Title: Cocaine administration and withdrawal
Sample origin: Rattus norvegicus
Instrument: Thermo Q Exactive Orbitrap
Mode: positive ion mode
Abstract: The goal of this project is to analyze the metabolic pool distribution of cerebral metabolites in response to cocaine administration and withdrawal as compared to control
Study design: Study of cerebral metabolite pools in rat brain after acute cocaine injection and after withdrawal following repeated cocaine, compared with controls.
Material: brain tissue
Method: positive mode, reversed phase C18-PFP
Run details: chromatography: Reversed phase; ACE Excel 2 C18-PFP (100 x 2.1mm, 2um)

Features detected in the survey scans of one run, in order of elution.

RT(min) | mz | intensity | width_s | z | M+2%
0.57 | 284.8 | 3.3e4 | 3 | - | -
0.57 | 486.4 | 3.2e4 | 5 | - | -
0.58 | 451.3 | 5.1e4 | 2 | - | -
0.59 | 661.9 | 3.5e4 | 2 | - | -
0.59 | 656.7 | 3.5e4 | 5 | - | -
0.59 | 573.1 | 3.3e4 | 5 | - | -
0.59 | 841.2 | 3.3e4 | 4 | - | -
0.59 | 801.8 | 2.8e4 | 3 | - | -
0.59 | 80.3 | 8.1e4 | 4 | - | -
0.59 | 530.8 | 5.8e4 | 3 | - | -
0.59 | 971.8 | 4.2e4 | 4 | - | -
0.59 | 542.8 | 4.2e4 | 3 | - | -
0.59 | 562.2 | 4.1e4 | 2 | - | -
0.59 | 709.9 | 3.9e4 | 2 | - | -
0.59 | 636.5 | 3.6e4 | 2 | - | -
0.59 | 672.8 | 3.5e4 | 5 | - | -
0.59 | 309.2 | 3.4e4 | 5 | - | -
0.59 | 940.7 | 3.3e4 | 5 | - | -
0.59 | 710.8 | 3.1e4 | 3 | - | -
0.59 | 226.2 | 2.9e4 | 5 | - | -
0.59 | 654.4 | 2.8e4 | 4 | - | -
0.60 | 109.0 | 7.2e4 | 3 | - | -
0.60 | 159.1 | 7.1e4 | 3 | - | -
0.60 | 698.8 | 7.0e4 | 3 | - | -
0.60 | 746.5 | 6.9e4 | 2 | - | -
0.60 | 730.0 | 6.6e4 | 5 | - | -
0.60 | 536.0 | 6.1e4 | 2 | - | -
0.60 | 610.7 | 6.0e4 | 3 | - | -
0.60 | 814.2 | 5.9e4 | 4 | - | -
0.60 | 528.8 | 5.1e4 | 6 | - | -
0.60 | 293.0 | 5.0e4 | 2 | - | -
0.60 | 503.7 | 4.3e4 | 3 | - | -
0.60 | 664.7 | 4.2e4 | 3 | - | -
0.60 | 99.2 | 4.2e4 | 5 | - | -
0.60 | 648.6 | 4.1e4 | 2 | - | -
0.60 | 884.2 | 4.1e4 | 3 | - | -
0.60 | 831.0 | 4.0e4 | 4 | - | -
0.60 | 444.9 | 3.4e4 | 3 | - | -
0.60 | 868.6 | 3.3e4 | 3 | - | -
0.60 | 360.8 | 3.3e4 | 3 | - | -
0.61 | 426.8 | 1.3e5 | 2 | 1 | -
0.61 | 243.0 | 1.2e5 | 3 | - | -
0.61 | 410.7 | 1.1e5 | 2 | - | -
0.61 | 442.8 | 1.1e5 | 2 | - | -
0.61 | 646.7 | 9.8e4 | 2 | - | -
0.61 | 662.7 | 9.8e4 | 3 | 1 | -
0.61 | 171.0 | 9.3e4 | 4 | - | -
0.61 | 85.1 | 8.7e4 | 3 | - | -
0.61 | 630.6 | 8.5e4 | 3 | - | -
0.61 | 546.7 | 7.3e4 | 2 | - | -
0.61 | 782.3 | 7.0e4 | 2 | - | -
0.61 | 223.0 | 6.9e4 | 7 | - | -
0.61 | 730.4 | 6.9e4 | 3 | 1 | -
0.61 | 374.9 | 6.8e4 | 2 | - | -
0.61 | 512.7 | 6.4e4 | 3 | - | -
0.61 | 394.8 | 5.6e4 | 2 | - | -
0.61 | 458.5 | 5.4e4 | 3 | - | -
0.61 | 678.9 | 5.1e4 | 2 | - | -
0.61 | 664.3 | 5.1e4 | 4 | - | -
0.61 | 822.1 | 5.1e4 | 4 | - | -
0.61 | 866.7 | 4.9e4 | 2 | 1 | -
0.61 | 723.7 | 4.5e4 | 2 | 1 | -
0.61 | 579.8 | 4.4e4 | 3 | - | -
0.61 | 688.0 | 4.2e4 | 3 | - | -
0.61 | 626.7 | 3.8e4 | 5 | - | -
0.61 | 572.2 | 3.7e4 | 5 | - | -
0.61 | 964.4 | 3.7e4 | 3 | - | -
0.61 | 616.2 | 3.3e4 | 4 | - | -
0.61 | 639.8 | 3.1e4 | 8 | - | -
0.61 | 834.2 | 3.0e4 | 4 | 1 | -
0.61 | 606.6 | 3.0e4 | 3 | - | -
0.61 | 789.3 | 2.9e4 | 5 | - | -
0.61 | 478.7 | 1.1e5 | 2 | 1 | -
0.61 | 562.7 | 1.0e5 | 4 | 1 | -
0.61 | 310.9 | 7.4e4 | 3 | - | -
0.61 | 594.8 | 7.3e4 | 3 | - | -
0.61 | 462.8 | 6.8e4 | 2 | - | -
0.61 | 519.8 | 6.4e4 | 2 | - | -
0.61 | 193.0 | 6.3e4 | 3 | - | -
0.61 | 587.7 | 6.3e4 | 2 | 1 | -
0.61 | 435.8 | 5.5e4 | 2 | - | -
0.61 | 451.8 | 5.3e4 | 3 | - | -
0.61 | 678.4 | 5.3e4 | 6 | - | -
0.61 | 368.0 | 5.2e4 | 2 | - | -
0.61 | 902.8 | 4.5e4 | 3 | - | -
0.61 | 906.0 | 4.5e4 | 5 | - | -
0.61 | 632.6 | 4.4e4 | 4 | - | -
0.61 | 605.6 | 4.3e4 | 2 | - | -
0.61 | 958.1 | 4.3e4 | 3 | - | -
0.61 | 907.5 | 4.3e4 | 4 | - | -
0.61 | 571.6 | 4.2e4 | 3 | - | -
0.61 | 762.5 | 3.9e4 | 2 | - | -
0.61 | 726.9 | 3.8e4 | 6 | - | -
0.61 | 798.1 | 3.8e4 | 5 | - | -
0.61 | 548.8 | 3.7e4 | 7 | - | -
0.61 | 965.8 | 3.6e4 | 3 | - | -
0.61 | 412.8 | 3.6e4 | 2 | - | -
0.61 | 344.9 | 3.6e4 | 2 | - | -
0.61 | 582.0 | 3.6e4 | 4 | - | -
0.61 | 697.9 | 3.5e4 | 3 | - | -
0.61 | 696.7 | 3.5e4 | 4 | - | -
0.61 | 874.8 | 3.1e4 | 4 | - | -
0.61 | 567.3 | 2.8e4 | 6 | - | -
0.61 | 533.0 | 2.7e4 | 4 | - | -
0.62 | 189.2 | 1.2e5 | 3 | - | -
0.62 | 232.1 | 1.0e5 | 2 | - | -
0.62 | 526.8 | 9.1e4 | 3 | - | -
0.62 | 687.8 | 7.8e4 | 3 | 1 | -
0.62 | 948.2 | 7.4e4 | 2 | 1 | -
0.62 | 714.6 | 7.1e4 | 3 | 1 | -
0.62 | 619.7 | 6.6e4 | 2 | 1 | -
0.62 | 665.5 | 6.4e4 | 3 | - | -
0.62 | 551.9 | 6.4e4 | 3 | - | -
0.62 | 567.9 | 6.3e4 | 2 | - | -
0.62 | 535.8 | 6.0e4 | 1 | - | -
0.62 | 596.8 | 5.9e4 | 3 | 1 | -
0.62 | 614.6 | 5.9e4 | 3 | - | -
0.62 | 603.3 | 5.7e4 | 2 | 1 | -
0.62 | 613.0 | 5.6e4 | 7 | - | -
0.62 | 604.9 | 5.5e4 | 3 | - | -
0.62 | 200.1 | 5.4e4 | 3 | - | -
0.62 | 837.4 | 5.4e4 | 4 | - | -
0.62 | 648.9 | 5.4e4 | 2 | - | -
0.62 | 965.4 | 5.3e4 | 2 | - | -
0.62 | 991.6 | 5.3e4 | 3 | 1 | -
0.62 | 689.7 | 5.2e4 | 3 | - | -
0.62 | 696.1 | 5.2e4 | 3 | - | -
0.62 | 896.3 | 5.1e4 | 2 | 1 | -
0.62 | 598.8 | 5.0e4 | 3 | - | -
0.62 | 655.8 | 4.9e4 | 4 | - | -
0.62 | 939.9 | 4.9e4 | 3 | - | -
0.62 | 922.3 | 4.8e4 | 3 | - | -
0.62 | 496.7 | 4.8e4 | 3 | - | -
0.62 | 284.0 | 4.8e4 | 2 | - | -
0.62 | 989.8 | 4.7e4 | 4 | 1 | -
0.62 | 814.6 | 4.7e4 | 4 | - | -
0.62 | 741.6 | 4.7e4 | 2 | - | -
0.62 | 850.9 | 4.6e4 | 2 | - | -
0.62 | 643.9 | 4.6e4 | 3 | - | -
0.62 | 599.8 | 4.6e4 | 2 | - | -
0.62 | 893.9 | 4.5e4 | 2 | 1 | -
0.62 | 977.1 | 4.5e4 | 5 | - | -
0.62 | 985.3 | 4.4e4 | 2 | 1 | -
0.62 | 762.1 | 4.4e4 | 3 | - | -
0.62 | 732.5 | 4.4e4 | 3 | - | -
0.62 | 693.2 | 4.4e4 | 4 | - | -
0.62 | 523.7 | 4.3e4 | 5 | - | -
0.62 | 601.9 | 4.3e4 | 5 | - | -
0.62 | 383.9 | 4.2e4 | 2 | - | -
0.62 | 800.6 | 4.2e4 | 7 | - | -
0.62 | 888.8 | 4.1e4 | 4 | - | -
0.62 | 727.9 | 4.1e4 | 7 | - | -
0.62 | 839.8 | 4.1e4 | 3 | - | -
0.62 | 633.0 | 4.0e4 | 2 | - | -
0.62 | 933.0 | 4.0e4 | 4 | - | -
0.62 | 730.8 | 4.0e4 | 3 | - | -
0.62 | 742.6 | 4.0e4 | 3 | - | -
0.62 | 544.9 | 4.0e4 | 4 | - | -
0.62 | 584.2 | 3.9e4 | 1 | - | -
0.62 | 691.7 | 3.9e4 | 2 | - | -
0.62 | 827.9 | 3.9e4 | 3 | - | -
0.62 | 432.6 | 3.8e4 | 3 | - | -
0.62 | 559.8 | 3.8e4 | 6 | - | -
0.62 | 829.9 | 3.8e4 | 3 | - | -
0.62 | 861.9 | 3.7e4 | 4 | - | -
0.62 | 618.5 | 3.7e4 | 2 | - | -
0.62 | 774.7 | 3.7e4 | 3 | - | -
0.62 | 750.6 | 3.7e4 | 4 | - | -
0.62 | 764.1 | 3.7e4 | 2 | - | -
0.62 | 654.7 | 3.6e4 | 2 | - | -
0.62 | 743.2 | 3.6e4 | 3 | - | -
0.62 | 522.8 | 3.6e4 | 2 | - | -
0.62 | 793.8 | 3.5e4 | 5 | - | -
0.62 | 879.7 | 3.4e4 | 5 | 1 | -
0.62 | 539.1 | 3.4e4 | 3 | - | -
0.62 | 537.8 | 3.4e4 | 3 | - | -
0.62 | 796.9 | 3.4e4 | 4 | - | -
0.62 | 787.7 | 3.3e4 | 7 | - | -
0.62 | 524.9 | 3.2e4 | 5 | - | -
0.62 | 976.6 | 3.2e4 | 5 | - | -
0.62 | 920.8 | 3.1e4 | 4 | - | -
0.62 | 710.4 | 3.1e4 | 3 | - | -
0.62 | 925.3 | 3.1e4 | 6 | - | -
0.62 | 708.4 | 3.1e4 | 2 | - | -
0.62 | 719.8 | 2.9e4 | 4 | - | -
0.62 | 364.7 | 2.9e4 | 2 | - | -
0.62 | 936.9 | 2.9e4 | 4 | - | -
0.62 | 780.6 | 2.9e4 | 4 | - | -
0.62 | 709.3 | 2.8e4 | 3 | - | -
0.63 | 296.8 | 1.0e5 | 1 | - | -
0.63 | 280.9 | 9.2e4 | 1 | - | -
0.63 | 752.9 | 7.8e4 | 3 | 1 | -
0.63 | 737.4 | 7.6e4 | 3 | - | -
0.63 | 945.3 | 7.6e4 | 2 | 1 | -
0.63 | 846.4 | 7.5e4 | 2 | 1 | -
0.63 | 832.8 | 7.3e4 | 2 | 1 | -
0.63 | 886.9 | 7.2e4 | 3 | - | -
0.63 | 784.2 | 7.1e4 | 1 | 1 | -
0.63 | 100.1 | 7.0e4 | 1 | - | -
0.63 | 971.1 | 6.8e4 | 3 | - | -
0.63 | 671.8 | 6.7e4 | 3 | - | -
0.63 | 721.7 | 6.6e4 | 3 | 1 | -
0.63 | 621.9 | 6.6e4 | 3 | - | -
0.63 | 874.4 | 6.5e4 | 3 | - | -
0.63 | 973.4 | 6.4e4 | 3 | - | -
0.63 | 856.6 | 6.4e4 | 5 | 1 | -
0.63 | 871.2 | 6.3e4 | 2 | - | -
0.63 | 771.5 | 6.2e4 | 1 | - | -
0.63 | 736.0 | 6.1e4 | 2 | - | -
0.63 | 911.1 | 6.1e4 | 3 | 1 | -
0.63 | 937.5 | 6.1e4 | 2 | 1 | -
0.63 | 899.1 | 6.1e4 | 1 | 1 | -
0.63 | 929.6 | 6.0e4 | 1 | 1 | -
0.63 | 757.6 | 5.8e4 | 2 | 1 | -
0.63 | 947.5 | 5.8e4 | 3 | - | -
0.63 | 986.7 | 5.8e4 | 4 | - | -
0.63 | 879.3 | 5.7e4 | 4 | - | -
0.63 | 823.6 | 5.7e4 | 3 | 1 | -
0.63 | 615.8 | 5.6e4 | 3 | - | -
0.63 | 600.9 | 5.6e4 | 2 | - | -
0.63 | 882.6 | 5.6e4 | 4 | - | -
0.63 | 806.5 | 5.6e4 | 2 | - | -
0.63 | 818.4 | 5.6e4 | 2 | 1 | -
0.63 | 679.5 | 5.6e4 | 2 | - | -
0.63 | 876.3 | 5.5e4 | 3 | 1 | -
0.63 | 889.7 | 5.5e4 | 2 | 1 | -
0.63 | 835.6 | 5.5e4 | 3 | - | -
0.63 | 700.7 | 5.5e4 | 3 | - | -
0.63 | 872.6 | 5.4e4 | 2 | - | -
0.63 | 851.6 | 5.3e4 | 3 | - | -
0.63 | 981.0 | 5.3e4 | 3 | 1 | -
0.63 | 706.0 | 5.3e4 | 3 | 1 | -
0.63 | 988.0 | 5.2e4 | 1 | 1 | -
0.63 | 852.2 | 5.2e4 | 3 | - | -
0.63 | 839.4 | 5.2e4 | 3 | - | -
0.63 | 764.8 | 5.1e4 | 2 | 1 | -
0.63 | 943.5 | 5.1e4 | 3 | 1 | -
0.63 | 807.4 | 5.1e4 | 3 | - | -
0.63 | 811.0 | 5.0e4 | 3 | - | -
0.63 | 648.0 | 5.0e4 | 2 | - | -
0.63 | 718.3 | 5.0e4 | 4 | - | -
0.63 | 690.7 | 5.0e4 | 1 | - | -
0.63 | 950.4 | 4.9e4 | 3 | - | -
0.63 | 611.8 | 4.9e4 | 2 | - | -
0.63 | 928.3 | 4.9e4 | 3 | - | -
0.63 | 936.4 | 4.9e4 | 2 | - | -
0.63 | 635.9 | 4.8e4 | 2 | - | -
0.63 | 740.7 | 4.8e4 | 3 | - | -
0.63 | 702.9 | 4.8e4 | 1 | - | -
0.63 | 840.7 | 4.8e4 | 2 | - | -
0.63 | 963.6 | 4.8e4 | 3 | 1 | -
0.63 | 739.8 | 4.8e4 | 3 | - | -
0.63 | 781.2 | 4.8e4 | 5 | - | -
0.63 | 815.6 | 4.7e4 | 3 | - | -
0.63 | 909.5 | 4.6e4 | 4 | - | -
0.63 | 813.3 | 4.6e4 | 4 | - | -
0.63 | 542.0 | 4.6e4 | 3 | - | -
0.63 | 864.8 | 4.6e4 | 5 | - | -
0.63 | 747.3 | 4.5e4 | 3 | - | -
0.63 | 979.8 | 4.5e4 | 4 | - | -
0.63 | 773.7 | 4.5e4 | 3 | - | -
0.63 | 645.9 | 4.5e4 | 4 | - | -
0.63 | 607.7 | 4.5e4 | 5 | - | -
0.63 | 902.1 | 4.5e4 | 4 | - | -
0.63 | 653.9 | 4.4e4 | 4 | - | -
0.63 | 842.8 | 4.4e4 | 2 | - | -
0.63 | 978.8 | 4.4e4 | 2 | - | -
0.63 | 616.9 | 4.4e4 | 4 | - | -
0.63 | 831.7 | 4.3e4 | 4 | - | -
0.63 | 968.2 | 4.3e4 | 2 | - | -
0.63 | 555.1 | 4.3e4 | 3 | - | -
0.63 | 863.8 | 4.3e4 | 3 | - | -
0.63 | 701.9 | 4.2e4 | 3 | - | -
0.63 | 659.7 | 4.2e4 | 4 | - | -
0.63 | 756.6 | 4.2e4 | 3 | - | -
0.63 | 940.3 | 4.2e4 | 3 | - | -
0.63 | 136.3 | 4.0e4 | 2 | - | -
0.63 | 719.3 | 4.0e4 | 4 | - | -
0.63 | 772.8 | 4.0e4 | 3 | - | -
0.63 | 996.3 | 4.0e4 | 3 | - | -
0.63 | 904.5 | 4.0e4 | 4 | - | -
0.63 | 720.9 | 3.9e4 | 5 | - | -
0.63 | 728.9 | 3.9e4 | 3 | - | -
0.63 | 860.7 | 3.9e4 | 3 | - | -
0.63 | 624.0 | 3.9e4 | 2 | - | -
0.63 | 763.4 | 3.8e4 | 4 | - | -
0.63 | 642.0 | 3.8e4 | 3 | - | -
0.63 | 685.8 | 3.8e4 | 3 | - | -
0.63 | 651.9 | 3.8e4 | 3 | - | -
0.63 | 650.7 | 3.7e4 | 4 | - | -
0.63 | 707.9 | 3.7e4 | 3 | - | -
0.63 | 590.0 | 3.7e4 | 5 | - | -
0.63 | 673.3 | 3.6e4 | 2 | - | -
0.63 | 952.9 | 3.6e4 | 4 | - | -
0.63 | 587.1 | 3.5e4 | 2 | - | -
0.63 | 584.8 | 3.5e4 | 9 | - | -
0.63 | 670.8 | 3.5e4 | 4 | - | -
0.63 | 942.7 | 3.5e4 | 4 | - | -
0.63 | 725.8 | 3.4e4 | 5 | - | -
0.63 | 657.8 | 3.4e4 | 7 | - | -
0.63 | 591.0 | 3.3e4 | 5 | - | -
0.63 | 685.1 | 3.3e4 | 5 | - | -
0.63 | 881.6 | 3.2e4 | 3 | - | -
0.63 | 913.9 | 3.2e4 | 3 | - | -
0.63 | 219.1 | 3.1e4 | 3 | - | -
0.63 | 954.4 | 3.1e4 | 6 | 1 | -
0.63 | 474.0 | 2.9e4 | 5 | - | -
0.63 | 894.5 | 2.9e4 | 2 | - | -
0.63 | 518.3 | 2.9e4 | 5 | - | -
0.63 | 641.0 | 2.8e4 | 2 | - | -
0.63 | 112.2 | 1.1e5 | 2 | - | -
0.63 | 164.1 | 1.1e5 | 2 | - | -
0.63 | 254.0 | 1.1e5 | 1 | - | -
0.63 | 246.3 | 9.1e4 | 1 | - | -
0.63 | 845.2 | 8.3e4 | 3 | - | -
0.63 | 959.6 | 7.7e4 | 3 | 1 | -
0.63 | 952.4 | 7.0e4 | 3 | - | -
0.63 | 961.5 | 6.9e4 | 2 | 1 | -
0.63 | 913.5 | 6.6e4 | 4 | 1 | -
0.63 | 933.5 | 6.4e4 | 3 | 1 | -
0.63 | 804.4 | 5.9e4 | 3 | - | -
0.63 | 802.6 | 5.8e4 | 3 | - | -
0.63 | 668.7 | 5.8e4 | 2 | - | -
0.63 | 998.6 | 5.5e4 | 2 | 1 | -
0.63 | 909.9 | 5.5e4 | 3 | - | -
0.63 | 808.4 | 5.4e4 | 4 | - | -
0.63 | 687.0 | 5.4e4 | 2 | - | -
0.63 | 711.2 | 5.3e4 | 3 | - | -
0.63 | 853.2 | 5.2e4 | 3 | 1 | -
0.63 | 885.3 | 5.2e4 | 3 | - | -
0.63 | 809.6 | 5.2e4 | 3 | - | -
0.63 | 883.1 | 5.1e4 | 3 | - | -
0.63 | 975.1 | 4.9e4 | 2 | - | -
0.63 | 794.5 | 4.7e4 | 4 | - | -
0.63 | 615.3 | 4.7e4 | 2 | - | -
0.63 | 203.2 | 4.7e4 | 3 | - | -
0.63 | 791.9 | 4.7e4 | 4 | 1 | -
0.63 | 999.1 | 4.6e4 | 4 | - | -
0.63 | 887.4 | 4.5e4 | 4 | - | -
0.63 | 680.7 | 4.5e4 | 4 | - | -
0.63 | 788.8 | 4.5e4 | 3 | - | -
0.63 | 778.2 | 4.5e4 | 2 | - | -
0.63 | 786.0 | 4.4e4 | 5 | - | -
0.63 | 855.6 | 4.2e4 | 4 | - | -
0.63 | 956.4 | 4.1e4 | 4 | 1 | -
0.63 | 825.6 | 4.0e4 | 4 | - | -
0.63 | 724.2 | 4.0e4 | 2 | - | -
0.63 | 695.6 | 3.9e4 | 5 | - | -
0.63 | 903.8 | 3.9e4 | 4 | - | -
0.63 | 848.2 | 3.9e4 | 4 | - | -
0.63 | 859.6 | 3.9e4 | 5 | - | -
0.63 | 681.7 | 3.7e4 | 5 | - | -
0.63 | 735.0 | 3.6e4 | 3 | - | -
0.63 | 954.9 | 3.4e4 | 5 | - | -
0.63 | 871.9 | 3.3e4 | 5 | - | -
0.63 | 734.0 | 3.2e4 | 2 | - | -
0.63 | 466.8 | 3.1e4 | 2 | - | -
0.63 | 593.1 | 2.9e4 | 6 | - | -
0.64 | 222.1 | 8.3e4 | 2 | - | -
0.64 | 318.2 | 7.7e4 | 2 | - | -
0.64 | 126.2 | 7.7e4 | 1 | - | -
0.64 | 917.5 | 5.5e4 | 3 | 1 | -
0.64 | 895.9 | 5.2e4 | 5 | - | -
0.64 | 201.1 | 4.4e4 | 6 | - | -
0.64 | 285.1 | 4.2e4 | 2 | - | -
0.64 | 424.5 | 3.9e4 | 3 | - | -
0.64 | 980.5 | 3.3e4 | 3 | - | -
0.64 | 972.7 | 2.8e4 | 3 | - | -
0.65 | 340.6 | 1.3e5 | 2 | - | -
0.65 | 337.2 | 1.0e5 | 1 | - | -
0.65 | 238.1 | 7.5e4 | 2 | - | -
0.65 | 165.1 | 6.1e4 | 2 | - | -
0.65 | 555.8 | 5.1e4 | 3 | - | -
0.65 | 313.0 | 4.4e4 | 4 | - | -
0.65 | 786.7 | 3.9e4 | 3 | - | -
0.65 | 903.4 | 3.6e4 | 3 | - | -
0.65 | 892.6 | 3.6e4 | 5 | - | -
0.65 | 948.9 | 3.4e4 | 2 | - | -
0.65 | 131.1 | 9.5e4 | 2 | - | -
0.65 | 431.0 | 9.4e4 | 2 | - | -
0.65 | 108.1 | 7.7e4 | 2 | - | -
0.65 | 245.0 | 5.3e4 | 2 | - | -
0.65 | 438.7 | 3.6e4 | 1 | - | -
0.65 | 263.2 | 3.3e4 | 2 | - | -
0.65 | 362.0 | 2.9e4 | 4 | - | -
0.65 | 313.9 | 2.8e4 | 3 | - | -
0.66 | 249.1 | 7.4e4 | 3 | - | -
0.66 | 130.4 | 6.7e4 | 5 | - | -
0.66 | 294.7 | 1.1e5 | 2 | - | -
0.66 | 327.1 | 1.0e5 | 3 | - | -
0.66 | 306.0 | 9.5e4 | 2 | - | -
0.66 | 273.0 | 9.4e4 | 3 | 1 | -
0.66 | 272.0 | 6.9e4 | 3 | - | -
0.66 | 370.5 | 3.6e4 | 2 | - | -
0.67 | 180.0 | 1.2e5 | 3 | - | -
0.67 | 299.2 | 3.4e4 | 2 | - | -
0.68 | 202.0 | 9.5e4 | 3 | - | -
0.68 | 174.2 | 6.7e4 | 2 | - | -
0.68 | 319.2 | 4.0e4 | 4 | - | -
0.68 | 326.5 | 3.2e4 | 2 | - | -
